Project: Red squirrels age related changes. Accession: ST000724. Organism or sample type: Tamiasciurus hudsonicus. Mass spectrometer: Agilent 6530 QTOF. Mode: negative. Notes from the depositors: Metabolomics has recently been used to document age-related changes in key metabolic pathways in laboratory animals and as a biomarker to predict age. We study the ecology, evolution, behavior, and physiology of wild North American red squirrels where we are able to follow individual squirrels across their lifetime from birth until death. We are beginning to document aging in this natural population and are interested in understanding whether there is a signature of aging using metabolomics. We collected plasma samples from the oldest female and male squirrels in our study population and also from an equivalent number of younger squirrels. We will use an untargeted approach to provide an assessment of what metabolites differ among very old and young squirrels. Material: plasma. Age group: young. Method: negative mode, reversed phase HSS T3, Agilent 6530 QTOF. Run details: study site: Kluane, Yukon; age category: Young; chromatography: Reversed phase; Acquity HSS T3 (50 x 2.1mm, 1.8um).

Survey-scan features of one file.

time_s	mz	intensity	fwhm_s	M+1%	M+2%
1209	430.317	5.9e3	5	29	7
1209	163.897	2.0e3	19	-	-
1211	359.206	2.6e3	6	-	-
1211	205.840	2.1e3	15	-	-
1211	207.836	1.9e3	15	-	-
1211	288.620	4.8e3	54	-	-
1211	619.347	2.3e3	5	55	-
1212	566.277	4.7e3	11	-	-
1213	399.273	2.7e3	5	25	-
1214	391.285	9.8e3	5	27	-
1214	277.145	6.3e3	4	24	-
1214	225.186	2.7e3	5	-	-
1214	567.301	2.2e3	4	-	-
1214	613.386	1.9e3	3	-	-
1215	239.165	7.5e3	4	14	-
1215	269.176	5.6e3	6	23	-
1215	501.279	4.1e3	4	30	-
1215	307.154	2.1e3	5	22	-
1216	607.353	2.1e3	19	-	-
1216	297.207	3.3e3	4	28	-
1216	493.262	2.0e3	6	-	-
1217	471.259	1.3e4	5	31	-
1217	243.197	5.5e3	4	19	-
1218	617.332	3.1e3	5	35	-
1218	267.196	7.6e3	8	24	-
1218	421.180	2.5e3	4	30	37
1219	379.247	6.5e3	4	23	-
1219	215.165	4.2e3	9	17	-
1219	175.023	4.1e3	16	-	-
1220	466.258	3.4e3	6	31	-
1220	519.260	2.0e3	6	36	-
1220	401.231	2.0e3	5	-	-
1221	283.191	2.5e3	6	22	-
1223	447.260	1.3e4	5	27	-
1223	497.276	1.2e4	8	-	-
1223	397.223	7.9e3	6	28	-
1223	237.149	3.7e3	6	18	-
1224	678.371	1.0e4	7	41	15
1224	371.203	3.4e3	5	23	-
1224	783.453	1.9e3	3	-	-
1224	381.227	6.9e3	5	31	-
1224	721.451	2.4e3	4	-	-
1225	421.201	1.2e4	5	23	36
1225	485.149	9.0e3	4	31	13
1225	449.212	3.3e3	6	31	-
1225	793.438	4.8e3	4	43	-
1225	468.147	3.5e3	4	-	-
1226	609.365	5.0e3	5	35	-
1226	443.185	4.9e3	6	-	-
1226	692.386	3.3e3	6	41	14
1226	521.199	2.7e3	5	-	-
1226	515.181	2.2e3	5	-	-
1226	445.185	1.9e3	5	27	-
1227	221.154	8.1e3	5	16	-
1227	481.281	5.8e3	6	34	-
1230	475.306	7.7e3	4	35	-
1230	511.280	2.4e3	5	30	41
1230	783.451	2.0e3	5	47	17
1232	433.200	8.7e3	5	29	42
1232	485.258	8.1e3	19	-	-
1232	455.183	6.8e3	5	26	39
1232	817.435	5.1e3	4	47	17
1232	497.149	4.2e3	5	30	25
1232	680.308	3.8e3	4	45	13
1232	533.199	3.5e3	5	35	12
1232	527.182	2.4e3	5	-	-
1232	523.164	2.1e3	5	38	-
1232	160.841	2.0e3	9	-	-
1232	522.088	2.0e3	3	-	-
1233	596.286	1.1e4	5	41	11
1233	347.200	3.8e3	5	28	-
1233	486.261	2.9e3	12	-	-
1234	471.247	2.8e3	11	34	-
1236	651.375	7.0e3	5	35	-
1236	736.299	2.0e3	6	49	-
1237	623.380	9.2e3	5	41	12
1237	431.337	5.3e3	5	31	-
1239	134.893	3.7e3	44	-	-
1240	309.207	4.3e3	5	31	-
1241	335.223	1.1e4	5	24	7
1241	377.234	5.0e3	4	33	-
1241	501.288	1.9e3	5	35	-
1241	377.237	5.6e3	4	29	-
1241	427.262	2.2e3	6	43	-
1242	379.248	2.5e3	9	-	-
1243	164.927	2.1e3	15	-	-
1243	505.301	2.1e3	6	31	-
1243	131.944	2.0e3	15	-	-
1244	100.934	9.9e3	28	-	-
1244	116.928	9.9e3	46	-	-
1244	509.276	2.9e3	6	42	-
1245	174.955	6.5e3	42	-	-
1245	471.246	2.8e3	16	-	-
1246	144.923	3.9e3	12	-	-
1247	483.252	3.9e3	6	35	-
1247	431.186	3.2e3	5	24	34
1247	255.196	2.4e3	6	-	-
1248	441.211	7.6e3	5	23	-
1248	747.453	2.3e3	3	39	12
1248	293.211	5.9e3	5	21	-
1248	307.191	3.5e3	5	19	-
1249	257.211	8.1e3	5	16	-
1250	444.333	9.6e3	5	29	8
1251	253.180	6.8e3	5	21	-
1251	331.191	1.9e3	5	25	-
1252	595.385	2.3e3	5	35	-
1252	635.344	1.9e3	7	43	-
1252	269.212	6.0e3	8	20	-
1252	457.207	2.4e3	10	-	-
1253	351.229	3.6e3	4	22	51
1253	383.241	2.0e3	5	-	-
1253	365.233	9.7e3	4	25	7
1253	361.223	7.9e3	5	19	-
1254	175.024	4.4e3	16	-	-
1254	285.206	4.3e3	8	20	-
1254	381.232	2.7e3	5	23	-
1255	621.363	3.0e3	7	32	28
1255	573.436	2.2e3	4	37	-
1256	493.281	1.3e4	6	35	8
1256	619.348	2.8e3	5	37	-
1257	385.213	2.9e3	2	-	-
1258	450.265	3.8e3	5	35	-
1258	481.272	3.3e3	4	33	-
1258	513.285	2.1e3	5	-	-
1259	329.234	3.8e3	5	25	-
1259	498.287	2.0e3	5	40	-
1260	301.158	3.5e3	12	-	-
1260	241.181	9.8e3	5	17	-
1261	434.233	2.4e3	5	44	-
1261	130.944	1.4e4	44	-	-
1261	313.237	8.4e3	5	17	-
1261	313.181	4.1e3	4	-	-
1261	470.213	2.8e3	4	-	-
1261	381.227	2.5e3	4	-	-
1263	355.214	3.8e3	4	27	-
1264	365.232	4.3e3	6	26	24
1264	293.212	3.3e3	10	-	-
1265	429.211	1.0e4	4	19	-
1265	573.437	6.9e3	4	40	-
1265	723.452	5.3e3	3	39	10
1265	397.207	4.0e3	3	22	-
1265	532.271	3.0e3	4	34	-
1265	497.199	2.5e3	4	-	-
1265	523.326	2.4e3	5	38	-
1265	509.275	2.3e3	4	-	-
1265	419.185	3.7e3	4	19	31
1265	461.150	2.4e3	4	43	29
1266	376.226	1.4e4	3	-	-
1266	473.276	1.3e4	4	25	-
1266	413.255	4.9e3	4	26	-
1266	913.476	3.8e3	4	52	19
1266	377.234	3.8e3	2	-	-
1266	415.230	3.0e3	3	-	-
1266	741.479	2.1e3	3	-	-
1266	479.174	1.9e3	3	-	-
1267	596.323	2.0e3	3	50	-
1269	871.841	2.1e3	6	-	-
1269	871.749	2.4e3	3	-	-
1270	968.934	4.7e3	4	-	-
1270	968.493	4.6e3	3	126	-
1270	871.643	1.9e3	5	-	-
1270	968.717	6.3e3	5	-	-
1270	968.608	5.8e3	5	-	-
1270	969.040	3.6e3	5	-	-
1271	399.239	1.0e4	6	24	-
1272	571.421	5.4e3	4	29	12
1273	381.230	4.3e3	4	26	-
1274	250.145	4.2e3	4	20	-
1274	610.305	3.7e3	5	35	-
1274	477.317	2.4e3	5	35	-
1275	397.259	2.9e3	4	-	-
1275	379.249	5.8e3	4	24	-
1276	405.264	4.8e3	4	29	-
1276	452.283	3.8e3	4	42	10
1276	283.192	3.2e3	5	19	-
1276	488.258	2.1e3	4	-	-
1276	593.370	8.1e3	5	37	-
1276	355.250	2.2e3	4	37	-
1276	459.314	2.2e3	5	-	-
1277	621.365	5.2e3	4	42	17
1277	584.357	5.1e3	4	31	9
1277	241.181	2.6e3	4	-	-
1277	351.230	6.4e3	4	23	39
1277	383.243	2.2e3	8	-	-
1278	307.189	5.9e3	4	17	-
1278	333.206	2.9e3	4	26	-
1278	229.180	3.8e3	4	12	-
1279	387.311	3.1e3	3	22	-
1280	639.467	2.1e3	4	41	-
1281	425.251	3.5e3	3	31	46
1281	343.249	3.0e3	5	28	-
1281	482.293	2.7e3	4	46	-
1281	577.264	2.1e3	4	-	-
1282	329.230	2.9e3	5	-	-
1282	297.207	2.2e3	5	-	-
1282	533.278	2.0e3	4	33	-
1283	584.356	4.2e3	4	-	-
1283	529.410	2.7e3	4	28	-
1283	407.277	2.6e3	5	26	-
1284	405.264	6.9e3	4	-	-
1284	560.298	3.0e3	5	35	-
1284	512.300	1.0e4	4	34	-
1285	458.312	1.1e4	6	26	6
1285	536.300	7.6e3	4	31	9
1286	266.151	7.7e3	18	-	-
1286	578.276	2.2e3	4	-	-
1286	267.194	6.6e3	4	19	-
1286	241.181	5.5e3	4	21	-
1286	313.238	4.1e3	5	24	-
1286	337.236	2.7e3	4	27	-
1287	269.212	4.0e3	4	27	-
1287	661.357	2.0e3	4	42	-
1287	553.252	2.8e3	17	-	-
1287	407.259	2.7e3	6	-	-
1287	475.298	2.1e3	5	31	-
1288	373.260	4.1e3	4	-	-
1288	399.240	2.7e3	6	30	-
1288	496.305	3.4e3	5	49	-
1289	465.314	2.0e3	5	45	-
1289	658.307	4.0e3	4	44	21
1289	501.301	3.4e3	5	27	18
1290	267.146	2.9e3	4	-	-
1290	487.264	4.3e3	18	-	-
1290	355.247	2.6e3	5	-	-
1291	143.107	4.0e3	4	-	-
1291	319.227	2.5e3	7	28	-
1291	733.474	2.4e3	4	44	-
1291	579.281	2.2e3	5	-	-
1291	605.369	2.8e3	4	41	-
1291	452.302	2.3e3	4	-	-
1292	387.239	1.2e4	4	22	-
1292	505.341	5.6e3	4	35	43
1292	569.289	4.9e3	3	40	17
1292	267.150	2.7e3	8	-	-
1292	339.218	2.5e3	5	-	-
1292	321.208	2.3e3	4	20	-
1293	443.230	2.9e3	3	-	-
1293	459.311	2.3e3	7	34	-
1293	315.197	1.4e4	4	21	-
1293	461.277	3.9e3	4	30	-
1293	753.909	2.9e3	5	-	-
1294	269.212	4.0e3	4	22	-
1294	775.389	8.7e3	7	44	16
1294	377.264	5.0e3	5	-	-
1294	410.195	3.8e3	8	44	-
1295	479.267	3.0e3	4	-	-
1295	403.235	2.8e3	6	25	-
1295	569.406	1.4e4	4	36	9
1295	363.216	1.2e4	4	25	-
1295	477.321	1.1e4	4	37	15
1295	467.297	8.6e3	4	28	-
1295	423.275	6.5e3	8	29	22
1295	243.196	6.0e3	3	-	-
1295	288.620	3.1e3	36	49	-
1295	393.264	2.9e3	13	-	-
1295	431.205	2.8e3	3	-	-
1295	395.165	2.7e3	4	-	-
1295	613.439	2.0e3	3	-	-
1295	409.263	2.0e3	4	-	-
1296	445.290	2.8e3	3	-	-
1296	307.205	1.9e3	2	-	-
1296	405.264	9.2e3	4	32	-
1296	553.409	4.3e3	4	40	-
1296	382.203	2.0e3	6	43	-
1297	379.249	6.0e3	11	27	-
1297	577.408	4.6e3	3	39	-
1297	655.352	3.6e3	4	45	22
1297	329.194	2.6e3	3	-	-
1297	361.204	2.2e3	5	26	-
1298	381.263	4.3e3	5	-	-
1299	502.271	1.3e4	4	31	37
1299	580.287	7.2e3	4	34	11
1299	570.260	2.4e3	4	37	37
1299	391.271	2.2e3	7	-	-
1299	584.232	1.9e3	4	41	-
1299	484.306	4.1e3	4	-	-
1299	525.341	3.4e3	4	40	-
1299	494.289	3.3e3	5	-	-
1299	623.379	2.3e3	4	53	-
1299	487.272	2.0e3	4	-	-
1300	369.235	2.9e3	8	28	-
1300	299.222	1.2e4	3	19	-
1300	475.291	1.1e4	6	31	-
1300	174.956	4.6e3	35	-	-
1301	379.241	2.4e3	3	-	-
1301	377.263	5.3e3	5	-	-
1301	461.263	1.9e3	5	45	-
1302	313.236	1.4e4	4	17	-
1302	335.222	4.5e3	9	25	-
1302	443.230	3.7e3	4	-	-
1302	874.544	2.1e3	3	41	-
1302	892.556	1.0e4	3	55	19
1302	812.545	5.2e3	3	51	-
1302	620.274	4.8e3	5	-	-
1302	698.289	3.7e3	5	-	-
1302	413.289	3.7e3	4	-	-
1302	948.594	3.0e3	3	56	44
1302	395.274	2.7e3	4	-	-
1302	199.170	2.1e3	3	-	-
1303	333.205	1.2e4	4	25	-
1303	359.224	7.0e3	4	-	-
1303	634.246	6.1e3	4	46	18
1303	648.262	5.2e3	4	48	13
1303	502.293	4.4e3	3	-	-
1303	850.521	3.5e3	4	54	33
1303	269.212	2.3e3	3	-	-
1303	622.277	2.1e3	5	-	-
1303	257.212	2.0e3	5	-	-
1303	692.273	2.0e3	4	47	-
1303	794.461	8.9e3	3	47	15
1303	345.134	7.4e3	4	18	-
1303	481.288	3.2e3	2	-	-
1304	335.104	3.0e3	3	20	31
1304	525.310	1.9e3	3	-	-
1304	535.327	2.9e3	4	-	-
1304	991.580	2.5e3	3	61	-
1305	223.170	1.4e4	3	-	-
1305	542.254	2.9e3	3	-	-
1305	541.338	2.2e3	3	-	-
1305	409.267	4.9e3	4	27	-
1305	401.232	4.8e3	3	29	-
1306	538.316	1.2e4	6	36	12
1306	571.422	3.7e3	3	37	-
1306	367.247	2.4e3	7	28	-
1306	433.295	6.6e3	8	31	-
1306	321.209	4.6e3	2	-	-
1306	101.934	3.0e3	9	-	-
1306	389.215	1.9e3	6	-	-
1307	477.255	6.5e3	5	32	-
1307	431.290	5.8e3	2	28	-
1307	528.289	2.7e3	7	-	-
1307	487.313	2.7e3	3	-	-
1307	553.411	1.4e4	4	41	-
1307	331.205	6.9e3	6	20	-
1307	363.216	5.3e3	3	-	-
1307	395.157	2.6e3	2	-	-
1308	465.313	3.9e3	6	-	-
1308	396.217	3.1e3	6	58	-
1308	271.228	2.8e3	4	21	-
1308	687.519	2.7e3	3	43	-
1308	437.291	9.9e3	4	30	15
1308	459.274	7.2e3	3	31	12
1309	446.230	4.1e3	3	-	-
1309	376.204	2.5e3	3	-	-
1309	770.529	2.2e3	3	-	-
1309	211.169	2.1e3	2	-	-
1309	299.099	8.1e3	4	30	14
1309	577.407	5.6e3	3	41	-
1309	131.944	4.9e3	18	-	-
1309	586.314	4.6e3	3	-	-
1309	623.381	4.5e3	3	41	-
1309	469.317	4.5e3	4	28	-
1309	134.894	3.6e3	36	-	-
1309	405.272	3.5e3	3	29	-
1309	328.099	2.5e3	6	-	-
1309	689.531	2.3e3	3	-	-
1309	128.950	2.3e3	8	-	-
1309	215.033	2.1e3	9	-	-
1309	479.318	2.1e3	5	-	-
1309	757.488	2.0e3	2	-	-
1310	319.227	1.1e4	3	22	-
1310	359.220	1.0e4	3	-	-
1310	450.266	1.0e4	3	-	-
1310	318.069	9.6e3	3	-	-
1310	355.204	9.3e3	3	24	40
1310	483.294	6.7e3	3	-	-
1310	550.314	5.9e3	3	-	-
1310	335.146	5.7e3	3	-	-
1310	373.216	5.6e3	3	-	-
1310	489.313	5.0e3	2	33	-
1310	908.601	4.7e3	4	59	-
1310	936.690	4.3e3	3	60	-
1310	433.220	4.0e3	2	-	-
1310	658.374	3.2e3	4	-	-
1310	320.068	3.1e3	2	-	-
1310	416.144	3.0e3	2	-	-
1310	257.129	2.9e3	3	-	-
1310	551.308	2.8e3	2	-	-
1310	895.559	1.1e4	3	54	18
1310	299.096	9.8e3	5	25	11
1310	421.329	8.6e3	3	26	-
1310	399.347	7.9e3	3	29	-
1310	380.168	6.4e3	4	-	-
1310	397.175	5.1e3	4	-	-
1310	519.401	4.7e3	3	35	-
1310	784.476	3.8e3	3	50	-
1310	882.549	3.8e3	3	61	24
1310	253.217	3.4e3	3	-	-
1310	487.299	2.8e3	5	-	-
1310	891.475	2.5e3	2	56	-
1311	617.475	8.1e3	3	38	-
1311	387.269	2.0e3	3	-	-
1311	615.458	2.0e3	2	53	-
1311	361.207	9.8e3	3	-	-
1311	634.246	9.3e3	7	37	-
1311	243.196	7.5e3	4	19	-
1311	409.272	6.5e3	4	24	37
1311	377.271	6.3e3	9	-	-
1311	120.996	6.0e3	3	-	-
1311	812.543	5.0e3	4	72	-
